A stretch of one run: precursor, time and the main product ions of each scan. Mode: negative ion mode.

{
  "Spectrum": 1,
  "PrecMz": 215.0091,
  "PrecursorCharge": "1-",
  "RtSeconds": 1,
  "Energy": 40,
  "mz_array": [215.0096, 144.0079, 171.0191, 172.0034, 123.9672],
  "intensity_array": [100, 10, 3, 1, 1]
}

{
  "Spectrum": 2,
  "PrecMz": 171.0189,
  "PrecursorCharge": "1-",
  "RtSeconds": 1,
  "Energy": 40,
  "mz_array": [171.0191, 104.9943, 142.9912, 92.9943, 69.8862, 115.9194, 144.0188, 142.1469, 127.0295, 51.0118, 82.9926],
  "intensity_array": [100, 3, 3, 3, 2, 2, 1, 1, 1, 1, 1]
}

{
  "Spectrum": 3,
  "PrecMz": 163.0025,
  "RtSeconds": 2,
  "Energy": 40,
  "mz_array": [92.9945, 118.9913, 163.0013, 116.9194, 142.9919, 116.9273, 91.0173, 69.8984, 145.8885, 119.0129, 152.1172, 119.0484, 70.0760],
  "intensity_array": [100, 99, 82, 70, 45, 40, 35, 22, 20, 18, 17, 15, 13]
}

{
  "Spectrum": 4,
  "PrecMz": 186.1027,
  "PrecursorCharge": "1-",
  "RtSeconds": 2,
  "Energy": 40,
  "mz_array": [186.1028, 170.0716, 99.9241, 115.9192, 145.0758, 142.8970, 158.8916, 154.9230, 69.9560, 112.9828],
  "intensity_array": [100, 19, 9, 6, 6, 4, 3, 3, 2, 2]
}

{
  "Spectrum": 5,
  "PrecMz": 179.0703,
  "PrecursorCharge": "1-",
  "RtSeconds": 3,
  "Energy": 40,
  "mz_array": [134.9868, 90.9966, 92.9942, 121.0285, 151.0752, 99.9242, 150.9527, 135.0420, 179.0700, 133.9700, 88.9992],
  "intensity_array": [100, 74, 40, 39, 35, 34, 32, 28, 26, 25, 24]
}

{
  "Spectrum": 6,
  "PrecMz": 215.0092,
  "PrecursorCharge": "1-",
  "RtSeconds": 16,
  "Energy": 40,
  "mz_array": [215.0095, 144.0079, 171.0192, 172.0029, 194.9874],
  "intensity_array": [100, 13, 3, 2, 1]
}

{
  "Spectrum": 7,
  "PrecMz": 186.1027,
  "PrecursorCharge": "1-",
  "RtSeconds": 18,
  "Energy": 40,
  "mz_array": [186.1030, 170.0716, 99.9244, 115.9192, 158.8921, 142.8971, 145.0757, 125.0957, 92.9941, 100.9452],
  "intensity_array": [100, 20, 7, 7, 5, 5, 5, 3, 2, 2]
}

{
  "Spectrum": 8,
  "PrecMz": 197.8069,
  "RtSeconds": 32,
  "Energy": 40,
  "mz_array": [162.8382, 197.8074, 160.8412],
  "intensity_array": [100, 53, 38]
}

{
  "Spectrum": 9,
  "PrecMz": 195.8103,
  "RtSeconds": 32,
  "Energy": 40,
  "mz_array": [160.8411, 195.8104],
  "intensity_array": [100, 42]
}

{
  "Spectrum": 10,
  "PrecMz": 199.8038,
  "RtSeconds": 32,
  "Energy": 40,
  "mz_array": [162.8382, 164.8352, 199.8044],
  "intensity_array": [100, 87, 75]
}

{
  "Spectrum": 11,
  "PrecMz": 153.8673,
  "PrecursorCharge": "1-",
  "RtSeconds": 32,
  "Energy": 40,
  "mz_array": [153.8676, 118.8982],
  "intensity_array": [100, 1]
}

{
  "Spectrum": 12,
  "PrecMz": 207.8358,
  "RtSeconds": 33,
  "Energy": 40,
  "mz_array": [124.0062, 79.9555, 59.8931, 50.0604],
  "intensity_array": [100, 76, 44, 39]
}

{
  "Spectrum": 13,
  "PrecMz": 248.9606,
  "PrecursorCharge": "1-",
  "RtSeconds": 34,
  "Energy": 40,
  "mz_array": [112.9843],
  "intensity_array": [100]
}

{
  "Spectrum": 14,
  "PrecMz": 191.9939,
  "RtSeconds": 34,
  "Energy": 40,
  "mz_array": [124.0061, 79.9558],
  "intensity_array": [100, 15]
}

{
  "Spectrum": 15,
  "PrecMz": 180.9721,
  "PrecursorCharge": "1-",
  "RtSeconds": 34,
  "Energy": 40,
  "mz_array": [112.9843, 68.9942, 135.0076, 125.0233],
  "intensity_array": [100, 6, 5, 3]
}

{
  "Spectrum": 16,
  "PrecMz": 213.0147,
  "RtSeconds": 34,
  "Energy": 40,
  "mz_array": [197.9912, 115.0195, 213.0150, 145.0605, 141.0353, 127.0498, 192.9893, 144.9897, 145.0491, 164.9955, 80.0127, 128.0341, 65.9969, 118.9224],
  "intensity_array": [100, 72, 50, 49, 32, 10, 8, 7, 7, 5, 4, 4, 4, 4]
}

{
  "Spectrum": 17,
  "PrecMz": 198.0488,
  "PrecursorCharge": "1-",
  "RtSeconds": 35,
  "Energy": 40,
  "mz_array": [88.0389, 130.0609, 99.9246, 174.0249, 100.0075, 146.0298, 183.0057],
  "intensity_array": [100, 18, 5, 5, 4, 4, 4]
}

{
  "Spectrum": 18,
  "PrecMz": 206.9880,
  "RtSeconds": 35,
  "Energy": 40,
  "mz_array": [139.0001, 161.0123, 133.0167, 159.0074, 131.0123, 206.9885, 118.9918, 162.9821, 164.8948, 164.9827, 92.9943, 133.0078],
  "intensity_array": [100, 41, 22, 13, 12, 10, 8, 7, 5, 4, 4, 3]
}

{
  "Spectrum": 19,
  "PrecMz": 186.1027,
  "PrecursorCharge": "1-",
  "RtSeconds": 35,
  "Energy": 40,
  "mz_array": [114.0231, 186.1026, 115.0195, 130.0160, 157.9993, 158.0112, 131.0120, 132.0199, 170.0714, 125.0962, 159.0074, 160.0154, 99.9244, 71.0121],
  "intensity_array": [100, 64, 54, 53, 27, 15, 14, 13, 9, 8, 8, 8, 7, 6]
}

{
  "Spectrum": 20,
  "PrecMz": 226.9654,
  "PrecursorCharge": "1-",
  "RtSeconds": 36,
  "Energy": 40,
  "mz_array": [130.9824, 158.9776, 102.9873, 86.9923, 139.1116, 114.9875],
  "intensity_array": [100, 74, 34, 6, 4, 4]
}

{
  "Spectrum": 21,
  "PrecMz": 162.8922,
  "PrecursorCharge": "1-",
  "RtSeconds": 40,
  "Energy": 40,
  "mz_array": [162.8925, 118.9252, 134.9839, 104.9848, 145.8891, 118.9912, 92.9943, 106.9891, 132.9796, 116.9195, 91.0175, 142.9914, 116.9266, 119.0493],
  "intensity_array": [100, 4, 3, 3, 3, 2, 2, 2, 2, 1, 1, 1, 1, 1]
}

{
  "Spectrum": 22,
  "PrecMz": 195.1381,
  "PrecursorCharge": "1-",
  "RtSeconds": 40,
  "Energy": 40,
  "mz_array": [195.1384, 130.9914, 92.9274, 178.8574, 159.8835, 118.9230, 175.0001, 61.9867, 179.8583, 176.8943, 91.9198, 179.1073, 98.9380, 144.8897],
  "intensity_array": [100, 23, 19, 10, 9, 7, 6, 6, 6, 6, 6, 5, 3, 3]
}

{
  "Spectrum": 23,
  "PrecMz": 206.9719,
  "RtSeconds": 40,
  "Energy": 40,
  "mz_array": [162.9819, 164.8946, 118.9917, 162.8926, 75.0016, 206.9722, 92.9941, 177.8796, 68.9941, 146.9865, 141.8635, 186.9983, 116.9945],
  "intensity_array": [100, 82, 72, 29, 22, 21, 13, 9, 5, 4, 4, 4, 4]
}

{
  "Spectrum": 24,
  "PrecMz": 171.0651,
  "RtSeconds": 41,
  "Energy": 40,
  "mz_array": [127.0751, 104.9947, 99.9244, 115.9194, 142.9914, 92.9942, 171.0656, 114.9331, 120.9890, 80.8815, 63.9943],
  "intensity_array": [100, 30, 27, 26, 20, 20, 16, 9, 7, 6, 6]
}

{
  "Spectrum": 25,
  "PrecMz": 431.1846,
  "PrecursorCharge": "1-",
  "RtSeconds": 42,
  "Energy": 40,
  "mz_array": [355.1685, 431.1843, 385.1810, 149.0003, 78.9574, 205.1592, 399.8458, 414.2169, 148.9260, 113.9594, 386.1841],
  "intensity_array": [100, 59, 50, 38, 33, 18, 15, 15, 14, 14, 13]
}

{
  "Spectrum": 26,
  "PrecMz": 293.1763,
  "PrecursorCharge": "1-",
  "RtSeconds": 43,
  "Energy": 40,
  "mz_array": [221.1546, 236.1057, 220.1469, 293.1761, 71.0123, 192.1149, 205.1230, 207.1387, 177.0912, 235.1343, 127.0752],
  "intensity_array": [100, 90, 63, 12, 9, 9, 9, 7, 6, 5, 4]
}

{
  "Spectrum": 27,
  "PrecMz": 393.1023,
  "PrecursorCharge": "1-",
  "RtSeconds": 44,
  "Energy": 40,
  "mz_array": [99.9243, 393.1027, 116.9272, 171.9460, 115.9194, 320.0724],
  "intensity_array": [100, 56, 28, 22, 13, 4]
}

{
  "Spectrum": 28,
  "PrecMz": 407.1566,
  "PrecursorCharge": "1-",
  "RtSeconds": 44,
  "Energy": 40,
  "mz_array": [304.0806, 361.1523, 220.1470, 321.1208, 276.0848, 190.0998, 250.0702, 307.1407, 278.1022, 205.1242, 132.1106, 68.9943, 61.8934, 124.9905],
  "intensity_array": [100, 94, 38, 31, 23, 18, 17, 16, 8, 4, 4, 3, 3, 3]
}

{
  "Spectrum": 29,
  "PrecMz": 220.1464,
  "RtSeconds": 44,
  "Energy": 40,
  "mz_array": [220.1468, 205.1230, 148.0518, 215.8457, 99.9242, 98.9475],
  "intensity_array": [100, 29, 11, 5, 1, 1]
}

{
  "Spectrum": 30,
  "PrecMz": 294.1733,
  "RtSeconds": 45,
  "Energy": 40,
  "mz_array": [222.1580, 237.1091, 221.1512, 236.1055, 220.1468, 71.0123, 193.1181, 206.1264, 208.1422, 236.1372, 178.0946],
  "intensity_array": [100, 83, 75, 26, 14, 9, 7, 7, 6, 5, 4]
}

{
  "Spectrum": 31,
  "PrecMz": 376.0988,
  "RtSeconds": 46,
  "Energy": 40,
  "mz_array": [358.0896, 99.9243, 229.1600, 231.1751, 115.9195, 255.7923, 314.3365, 268.2582, 307.6674],
  "intensity_array": [100, 83, 39, 38, 29, 8, 6, 6, 6]
}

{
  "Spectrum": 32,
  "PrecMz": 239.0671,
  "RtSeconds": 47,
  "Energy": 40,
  "mz_array": [195.1384, 154.0625, 239.0677, 139.0389, 167.1431, 101.0594, 179.1068, 109.0645, 111.0802, 182.0579],
  "intensity_array": [100, 33, 16, 14, 10, 8, 5, 5, 5, 3]
}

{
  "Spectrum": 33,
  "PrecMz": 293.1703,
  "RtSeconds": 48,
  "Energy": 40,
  "mz_array": [221.1545, 236.1055, 220.1467, 205.1228, 71.0123, 192.1150, 207.1385, 235.1338, 177.0912],
  "intensity_array": [100, 85, 61, 9, 7, 7, 4, 4, 4]
}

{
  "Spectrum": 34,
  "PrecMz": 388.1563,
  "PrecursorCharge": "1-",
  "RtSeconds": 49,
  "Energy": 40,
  "mz_array": [164.0343, 388.1573, 158.9774, 228.0664, 134.0360, 273.9586, 130.9823, 131.9835, 159.9792, 151.0261],
  "intensity_array": [100, 72, 7, 7, 6, 6, 5, 4, 3, 3]
}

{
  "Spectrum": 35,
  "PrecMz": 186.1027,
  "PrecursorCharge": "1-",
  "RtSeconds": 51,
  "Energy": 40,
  "mz_array": [186.1028, 99.9243, 170.0715, 115.9193, 158.8917, 145.0759, 101.9227, 142.8969, 127.8877, 116.9942, 100.9243, 69.9693, 60.0874],
  "intensity_array": [100, 22, 18, 6, 6, 5, 5, 4, 3, 3, 3, 2, 2]
}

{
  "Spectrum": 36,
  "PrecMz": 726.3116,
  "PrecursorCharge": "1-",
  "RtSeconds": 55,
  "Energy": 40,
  "mz_array": [130.9824, 158.9771, 115.9193, 102.9873, 400.1541, 547.6055, 385.0695, 310.0846, 525.1969, 99.9244, 201.9064, 233.8707, 51.9247],
  "intensity_array": [100, 99, 82, 45, 7, 7, 7, 6, 6, 5, 5, 5, 5]
}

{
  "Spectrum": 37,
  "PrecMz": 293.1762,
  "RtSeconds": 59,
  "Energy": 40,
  "mz_array": [221.1545, 236.1056, 220.1469, 293.1762, 71.0122, 207.1382, 205.1235, 192.1155, 96.9582, 235.1346, 252.9902, 92.9943, 68.9633, 177.0910],
  "intensity_array": [100, 92, 67, 16, 11, 10, 9, 8, 7, 6, 6, 6, 6, 6]
}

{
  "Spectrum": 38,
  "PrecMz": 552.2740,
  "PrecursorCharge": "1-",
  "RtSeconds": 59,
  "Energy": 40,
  "mz_array": [327.2335, 283.2431, 78.9575, 242.0810, 59.0122, 168.0424, 224.0693, 229.1953, 242.0440],
  "intensity_array": [100, 35, 29, 10, 7, 5, 5, 4, 4]
}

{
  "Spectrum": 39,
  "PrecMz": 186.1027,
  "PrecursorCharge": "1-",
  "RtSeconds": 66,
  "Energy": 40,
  "mz_array": [186.1029, 170.0713, 99.9246, 115.9198, 145.0762, 158.8920, 116.9944, 127.8882, 142.8970],
  "intensity_array": [100, 23, 17, 10, 7, 5, 3, 3, 3]
}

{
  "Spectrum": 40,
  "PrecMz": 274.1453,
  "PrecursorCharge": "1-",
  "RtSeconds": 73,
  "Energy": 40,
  "mz_array": [274.1450, 151.0263, 183.0165, 164.0343, 204.0651, 121.0282, 159.9803, 130.9832, 237.1293, 243.9141],
  "intensity_array": [100, 4, 3, 2, 1, 1, 1, 1, 1, 1]
}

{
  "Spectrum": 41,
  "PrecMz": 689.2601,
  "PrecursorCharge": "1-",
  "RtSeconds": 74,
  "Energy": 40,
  "mz_array": [149.9359, 91.9297, 90.9322, 193.9260, 583.2344, 78.9576, 90.9221, 107.9250, 89.9244, 224.0690, 93.9458, 109.9401, 60.0637, 309.9747],
  "intensity_array": [100, 78, 63, 42, 39, 37, 28, 21, 17, 16, 13, 13, 13, 11]
}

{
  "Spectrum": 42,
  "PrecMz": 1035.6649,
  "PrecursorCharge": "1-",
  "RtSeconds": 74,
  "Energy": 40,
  "mz_array": [480.3098, 255.2333, 78.9575, 224.0692, 540.3290, 152.9947],
  "intensity_array": [100, 89, 14, 9, 8, 3]
}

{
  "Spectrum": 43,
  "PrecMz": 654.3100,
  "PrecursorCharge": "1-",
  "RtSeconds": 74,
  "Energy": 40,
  "mz_array": [115.9194, 158.9757, 130.9823, 102.9874],
  "intensity_array": [100, 52, 21, 9]
}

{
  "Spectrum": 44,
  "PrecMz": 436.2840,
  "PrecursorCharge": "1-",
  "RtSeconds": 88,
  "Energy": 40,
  "mz_array": [436.2841, 78.9575, 239.2383, 196.0373, 140.0106, 152.9947, 122.0000],
  "intensity_array": [100, 95, 27, 26, 24, 4, 3]
}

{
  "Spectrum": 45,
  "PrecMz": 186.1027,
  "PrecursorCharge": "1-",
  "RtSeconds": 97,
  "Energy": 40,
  "mz_array": [186.1029, 170.0716, 99.9244, 115.9193, 145.0755, 142.8972, 158.8917, 116.9947, 100.9242, 61.9868, 95.0404],
  "intensity_array": [100, 17, 12, 9, 5, 4, 4, 2, 2, 2, 2]
}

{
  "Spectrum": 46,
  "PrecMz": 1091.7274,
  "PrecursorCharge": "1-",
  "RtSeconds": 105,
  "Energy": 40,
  "mz_array": [508.3408, 283.2641, 78.9575, 568.3648, 224.0699],
  "intensity_array": [100, 70, 14, 9, 5]
}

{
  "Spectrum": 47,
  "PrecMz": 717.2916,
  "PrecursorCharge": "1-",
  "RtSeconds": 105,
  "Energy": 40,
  "mz_array": [149.9356, 90.9320, 91.9300, 193.9258, 78.9576, 90.9221, 107.9251, 192.9281, 93.9454, 109.9405, 567.2739, 611.2683, 178.8913, 223.0011],
  "intensity_array": [100, 88, 88, 53, 47, 29, 26, 25, 22, 21, 20, 18, 15, 13]
}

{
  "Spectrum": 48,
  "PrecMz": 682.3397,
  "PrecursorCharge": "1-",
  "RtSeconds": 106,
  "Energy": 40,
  "mz_array": [115.9194, 158.9747, 130.9823, 68.9529, 102.9874],
  "intensity_array": [100, 38, 4, 4, 3]
}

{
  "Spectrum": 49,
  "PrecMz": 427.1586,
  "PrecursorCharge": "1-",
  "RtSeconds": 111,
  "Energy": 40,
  "mz_array": [115.9193, 99.9243, 116.9272, 427.1581, 409.1494, 423.1273],
  "intensity_array": [100, 89, 43, 19, 4, 3]
}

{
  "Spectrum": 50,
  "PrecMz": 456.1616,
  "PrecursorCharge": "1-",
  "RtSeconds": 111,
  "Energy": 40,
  "mz_array": [99.9243, 115.9194, 116.9271, 131.9145, 346.3609],
  "intensity_array": [100, 29, 19, 7, 3]
}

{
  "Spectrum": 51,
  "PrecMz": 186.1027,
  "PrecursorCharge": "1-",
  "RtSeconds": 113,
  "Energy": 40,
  "mz_array": [186.1030, 170.0715, 115.9193, 99.9242, 158.8920, 145.0762, 127.8880, 69.0153, 116.9946, 142.8967, 166.9918, 101.9224, 61.9869, 92.9944],
  "intensity_array": [100, 19, 9, 9, 6, 5, 5, 5, 4, 4, 3, 2, 2, 2]
}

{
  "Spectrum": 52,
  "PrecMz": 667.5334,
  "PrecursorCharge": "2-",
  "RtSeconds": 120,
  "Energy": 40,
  "mz_array": [255.2332, 667.5356],
  "intensity_array": [100, 51]
}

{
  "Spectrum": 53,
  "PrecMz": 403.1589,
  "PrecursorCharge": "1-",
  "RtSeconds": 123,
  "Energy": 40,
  "mz_array": [99.9244, 116.9272, 115.9194, 403.1602, 253.0168, 284.7803, 131.9138],
  "intensity_array": [100, 66, 61, 34, 4, 4, 4]
}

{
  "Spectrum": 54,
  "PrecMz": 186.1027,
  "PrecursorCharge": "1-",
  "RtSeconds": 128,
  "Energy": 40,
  "mz_array": [186.1029, 170.0714, 99.9243, 115.9195, 158.8925, 142.8973, 145.0759, 92.9942, 116.9942, 125.0960, 101.9229, 149.1247, 51.9927],
  "intensity_array": [100, 18, 13, 9, 5, 3, 3, 3, 2, 2, 2, 2, 2]
}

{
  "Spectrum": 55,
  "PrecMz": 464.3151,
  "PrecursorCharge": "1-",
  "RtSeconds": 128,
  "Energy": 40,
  "mz_array": [78.9575, 464.3145, 140.0107, 267.2691, 196.0376, 152.9946, 121.9996],
  "intensity_array": [100, 99, 26, 25, 25, 5, 3]
}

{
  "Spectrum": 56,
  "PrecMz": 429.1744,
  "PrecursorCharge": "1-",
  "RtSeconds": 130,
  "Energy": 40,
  "mz_array": [99.9244, 116.9272, 115.9193, 429.1750, 425.1430, 131.9143],
  "intensity_array": [100, 61, 40, 30, 6, 4]
}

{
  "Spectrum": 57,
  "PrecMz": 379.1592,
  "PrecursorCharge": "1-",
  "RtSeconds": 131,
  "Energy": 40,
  "mz_array": [116.9272, 379.1595, 99.9244, 115.9194, 375.1296],
  "intensity_array": [100, 69, 67, 37, 3]
}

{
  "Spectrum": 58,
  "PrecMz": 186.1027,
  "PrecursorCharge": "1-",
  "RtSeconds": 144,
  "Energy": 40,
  "mz_array": [186.1028, 170.0714, 99.9243, 115.9194, 145.0758, 100.9246, 142.8969, 158.8924, 101.9229, 139.9691],
  "intensity_array": [100, 20, 11, 10, 5, 3, 3, 2, 2, 2]
}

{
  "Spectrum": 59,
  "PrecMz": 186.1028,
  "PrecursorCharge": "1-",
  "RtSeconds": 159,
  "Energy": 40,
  "mz_array": [186.1029, 170.0713, 99.9243, 115.9193, 142.8971, 158.8927, 116.9945, 145.0749, 70.0683, 92.9947, 101.9226, 158.8070, 100.9243, 69.0683],
  "intensity_array": [100, 17, 10, 7, 4, 3, 3, 3, 3, 2, 2, 2, 2, 2]
}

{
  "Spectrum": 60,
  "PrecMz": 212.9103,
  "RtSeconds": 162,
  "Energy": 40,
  "mz_array": [118.9229, 212.9106, 192.9904, 112.9844, 68.9943],
  "intensity_array": [100, 26, 6, 6, 3]
}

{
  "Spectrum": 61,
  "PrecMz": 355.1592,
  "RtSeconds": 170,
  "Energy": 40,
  "mz_array": [116.9272, 355.1595, 99.9243, 115.9194, 210.9987],
  "intensity_array": [100, 75, 52, 32, 4]
}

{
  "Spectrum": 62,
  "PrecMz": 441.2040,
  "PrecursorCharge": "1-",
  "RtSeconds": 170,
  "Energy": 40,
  "mz_array": [441.2035, 254.1550, 294.1513, 384.1340, 278.1189, 333.1741, 328.9759, 348.1967, 329.2492, 85.0832, 62.0933],
  "intensity_array": [100, 13, 5, 5, 4, 4, 3, 2, 2, 2, 2]
}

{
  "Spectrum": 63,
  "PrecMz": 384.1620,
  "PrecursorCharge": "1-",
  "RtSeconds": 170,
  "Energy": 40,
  "mz_array": [99.9243, 116.9272, 115.9194, 255.2335, 358.1841, 384.1592, 354.1512, 119.1098],
  "intensity_array": [100, 75, 61, 32, 16, 7, 7, 4]
}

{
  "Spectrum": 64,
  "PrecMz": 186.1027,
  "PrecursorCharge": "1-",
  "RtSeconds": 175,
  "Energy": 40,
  "mz_array": [186.1028, 170.0716, 115.9193, 116.9940, 145.0758, 99.9245, 61.9866, 158.8928, 166.9917, 127.8883, 142.8973],
  "intensity_array": [100, 18, 11, 5, 5, 4, 3, 2, 2, 2, 2]
}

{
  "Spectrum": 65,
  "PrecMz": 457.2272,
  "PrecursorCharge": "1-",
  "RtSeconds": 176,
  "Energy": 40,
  "mz_array": [115.9194, 116.9272, 99.9243, 172.9539, 457.2268],
  "intensity_array": [100, 6, 6, 6, 5]
}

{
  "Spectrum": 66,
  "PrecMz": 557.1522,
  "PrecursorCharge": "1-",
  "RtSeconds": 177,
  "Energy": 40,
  "mz_array": [200.8583, 99.9243, 199.8498, 116.9268],
  "intensity_array": [100, 57, 4, 4]
}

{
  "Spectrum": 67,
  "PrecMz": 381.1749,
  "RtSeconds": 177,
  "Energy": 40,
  "mz_array": [116.9272, 381.1751, 99.9244, 115.9194],
  "intensity_array": [100, 79, 60, 37]
}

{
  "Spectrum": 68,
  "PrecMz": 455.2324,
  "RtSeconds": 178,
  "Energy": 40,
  "mz_array": [113.9249, 455.2293, 114.9326, 97.9299, 170.9595, 115.9193],
  "intensity_array": [100, 7, 6, 5, 5, 4]
}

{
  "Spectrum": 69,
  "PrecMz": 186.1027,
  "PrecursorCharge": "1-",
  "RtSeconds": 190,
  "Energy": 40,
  "mz_array": [186.1028, 170.0714, 115.9195, 99.9243, 145.0759, 158.8918, 116.9944, 142.8966, 101.9227, 100.9246, 137.0783, 146.1104, 166.9905, 100.0783],
  "intensity_array": [100, 21, 13, 10, 6, 3, 3, 3, 2, 2, 2, 2, 2, 2]
}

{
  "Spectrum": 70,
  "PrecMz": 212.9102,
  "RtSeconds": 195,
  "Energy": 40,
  "mz_array": [118.9229, 212.9105, 192.9908, 68.9941, 112.9843, 144.9896, 116.9946, 164.9957],
  "intensity_array": [100, 23, 7, 5, 5, 4, 4, 4]
}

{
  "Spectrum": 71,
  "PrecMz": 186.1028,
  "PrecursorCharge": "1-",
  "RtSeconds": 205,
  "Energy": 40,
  "mz_array": [186.1029, 115.9195, 170.0717, 99.9244, 158.8922, 61.9866, 145.0760, 100.9445, 182.8168, 70.0638, 58.0722, 93.8763],
  "intensity_array": [100, 18, 18, 10, 3, 3, 2, 2, 2, 2, 2, 2]
}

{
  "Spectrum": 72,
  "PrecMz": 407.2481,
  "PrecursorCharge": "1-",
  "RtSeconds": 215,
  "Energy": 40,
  "mz_array": [363.1862, 147.0835, 407.2484, 121.0312, 319.1217],
  "intensity_array": [100, 6, 6, 4, 3]
}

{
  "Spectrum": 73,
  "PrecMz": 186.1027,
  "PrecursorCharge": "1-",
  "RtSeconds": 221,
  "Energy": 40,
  "mz_array": [186.1028, 170.0711, 115.9192, 99.9243, 145.0759, 142.8968, 116.9942, 61.9866, 158.8915, 70.0652, 95.0682, 175.2004],
  "intensity_array": [100, 16, 16, 11, 4, 3, 3, 2, 2, 2, 2, 2]
}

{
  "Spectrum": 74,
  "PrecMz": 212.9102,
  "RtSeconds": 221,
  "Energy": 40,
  "mz_array": [118.9228, 212.9101, 192.9910, 112.9842, 68.9942, 144.9890],
  "intensity_array": [100, 23, 8, 4, 4, 3]
}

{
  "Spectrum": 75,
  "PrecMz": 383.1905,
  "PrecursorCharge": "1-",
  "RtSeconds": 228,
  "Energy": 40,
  "mz_array": [116.9271, 383.1905, 99.9243, 115.9194],
  "intensity_array": [100, 95, 54, 38]
}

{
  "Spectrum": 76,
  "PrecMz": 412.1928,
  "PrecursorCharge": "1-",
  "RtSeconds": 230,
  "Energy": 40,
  "mz_array": [99.9243, 116.9272, 115.9192, 386.2140, 283.2645, 412.1938, 293.7542, 383.1890, 199.8503, 139.8484, 132.9676, 371.9969, 144.0881, 119.1015],
  "intensity_array": [100, 78, 61, 30, 21, 16, 11, 9, 8, 6, 6, 6, 5, 5]
}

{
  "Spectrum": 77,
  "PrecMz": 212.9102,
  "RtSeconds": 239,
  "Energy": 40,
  "mz_array": [118.9229, 212.9104, 192.9907, 112.9843, 68.9941, 144.9895, 116.9945],
  "intensity_array": [100, 25, 7, 5, 4, 3, 3]
}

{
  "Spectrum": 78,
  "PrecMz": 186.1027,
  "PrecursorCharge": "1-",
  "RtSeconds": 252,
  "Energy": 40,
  "mz_array": [186.1028, 115.9193, 170.0713, 99.9244, 145.0758, 158.8920, 101.9225, 127.8874, 170.9399, 116.9942, 81.1171, 137.8190, 70.0644, 75.9177],
  "intensity_array": [100, 22, 17, 13, 4, 4, 3, 3, 2, 2, 2, 2, 2, 2]
}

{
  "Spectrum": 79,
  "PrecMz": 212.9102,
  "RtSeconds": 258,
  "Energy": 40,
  "mz_array": [118.9229, 212.9104, 192.9919, 68.9941, 164.9956, 112.9843],
  "intensity_array": [100, 23, 7, 6, 4, 4]
}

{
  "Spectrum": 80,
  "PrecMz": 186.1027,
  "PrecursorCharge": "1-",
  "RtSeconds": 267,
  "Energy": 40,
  "mz_array": [186.1029, 170.0713, 115.9193, 99.9242, 145.0757, 116.9944, 158.8922, 166.9912, 101.9225, 61.9870, 142.8964, 70.0662, 147.8461, 126.0687],
  "intensity_array": [100, 20, 16, 12, 4, 4, 4, 3, 3, 2, 2, 2, 2, 2]
}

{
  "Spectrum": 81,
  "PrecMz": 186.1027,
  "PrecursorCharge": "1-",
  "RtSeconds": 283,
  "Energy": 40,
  "mz_array": [186.1029, 170.0716, 115.9194, 99.9245, 116.9943, 145.0758, 127.8878, 166.9922, 68.9474, 61.9869, 142.8971, 92.9940, 68.9444, 175.0905],
  "intensity_array": [100, 19, 18, 14, 6, 4, 4, 4, 3, 3, 3, 2, 2, 2]
}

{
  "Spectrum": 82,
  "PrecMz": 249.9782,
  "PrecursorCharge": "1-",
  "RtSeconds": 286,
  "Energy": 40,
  "mz_array": [99.9242, 187.0329, 121.4667, 75.7972, 54.6833, 85.4841, 86.3117, 90.8279],
  "intensity_array": [100, 54, 52, 46, 46, 45, 40, 40]
}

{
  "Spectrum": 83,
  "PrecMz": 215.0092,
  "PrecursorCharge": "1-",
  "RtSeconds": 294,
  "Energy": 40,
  "mz_array": [215.0098, 144.0081, 166.9919, 194.9869, 116.9943, 128.9946, 120.9211, 175.0004, 195.0055, 171.0195, 115.9191, 147.0048, 99.9238, 92.9942],
  "intensity_array": [100, 12, 7, 6, 4, 4, 3, 3, 2, 2, 2, 1, 1, 1]
}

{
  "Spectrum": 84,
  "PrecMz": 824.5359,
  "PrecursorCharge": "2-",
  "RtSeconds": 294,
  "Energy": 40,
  "mz_array": [764.5200, 279.2326, 227.2015, 277.2169, 228.2045, 328.2356, 327.2334, 763.5135, 329.2392, 168.0417, 229.2078],
  "intensity_array": [100, 40, 15, 14, 10, 9, 8, 6, 5, 3, 3]
}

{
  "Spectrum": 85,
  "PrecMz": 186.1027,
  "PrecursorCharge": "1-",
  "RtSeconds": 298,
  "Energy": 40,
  "mz_array": [186.1029, 170.0717, 115.9194, 99.9244, 145.0757, 127.8878, 61.9867, 116.9940, 166.9915, 92.9942, 158.8919, 101.9225, 100.9247, 64.0902],
  "intensity_array": [100, 18, 14, 12, 5, 4, 4, 3, 3, 2, 2, 2, 2, 2]
}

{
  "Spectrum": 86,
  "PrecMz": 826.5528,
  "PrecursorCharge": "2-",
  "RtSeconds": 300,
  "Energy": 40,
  "mz_array": [766.5322, 279.2322, 280.2362, 277.2178, 281.2387, 278.2201, 765.5263, 1297.7103, 1421.6338, 703.4934, 1317.0964, 240.0865, 718.5229],
  "intensity_array": [100, 42, 38, 15, 13, 12, 6, 4, 4, 3, 3, 3, 3]
}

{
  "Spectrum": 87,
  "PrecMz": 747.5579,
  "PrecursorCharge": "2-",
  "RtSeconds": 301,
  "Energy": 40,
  "mz_array": [687.5371, 168.0420, 169.0453, 686.5344, 685.5271],
  "intensity_array": [100, 26, 7, 6, 4]
}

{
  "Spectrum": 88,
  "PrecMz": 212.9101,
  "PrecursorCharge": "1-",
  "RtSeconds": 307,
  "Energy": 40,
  "mz_array": [118.9229, 212.9105, 192.9901, 68.9942, 164.9957, 112.9842, 173.0013, 144.9893, 116.9943, 172.9842],
  "intensity_array": [100, 23, 10, 5, 5, 5, 4, 4, 3, 3]
}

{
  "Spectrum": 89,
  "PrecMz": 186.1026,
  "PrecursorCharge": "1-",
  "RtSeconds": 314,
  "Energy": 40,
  "mz_array": [186.1028, 170.0712, 115.9194, 116.9945, 145.0759, 142.8970, 166.9909, 99.9240, 158.8922, 92.9940, 70.0669, 57.9989, 69.0530],
  "intensity_array": [100, 19, 7, 4, 4, 3, 3, 3, 2, 2, 2, 2, 1]
}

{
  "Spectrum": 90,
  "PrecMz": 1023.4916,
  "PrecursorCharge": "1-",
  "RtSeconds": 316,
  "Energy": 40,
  "mz_array": [149.9357, 90.9319, 91.9299, 193.9259, 90.9222, 109.9405, 107.9248, 93.9454, 147.9203, 192.9281, 89.9241, 146.9224, 913.8376, 309.7495],
  "intensity_array": [100, 84, 76, 48, 44, 23, 21, 17, 15, 14, 13, 10, 7, 6]
}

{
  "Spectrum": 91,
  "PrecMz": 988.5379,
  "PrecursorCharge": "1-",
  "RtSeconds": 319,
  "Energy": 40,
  "mz_array": [115.9193, 158.9745, 99.9241],
  "intensity_array": [100, 26, 4]
}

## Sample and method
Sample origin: Mus musculus
Acquired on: Thermo Q Exactive Plus Orbitrap
Preparation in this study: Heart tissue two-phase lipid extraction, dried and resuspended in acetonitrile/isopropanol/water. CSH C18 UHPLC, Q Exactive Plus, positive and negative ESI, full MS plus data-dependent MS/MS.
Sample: genotype: Fgf21 floxed control (wild type); material: heart; method: negative ion mode, reversed phase C18; treatment: sham surgery (control); time: 3 days post-surgery
Project: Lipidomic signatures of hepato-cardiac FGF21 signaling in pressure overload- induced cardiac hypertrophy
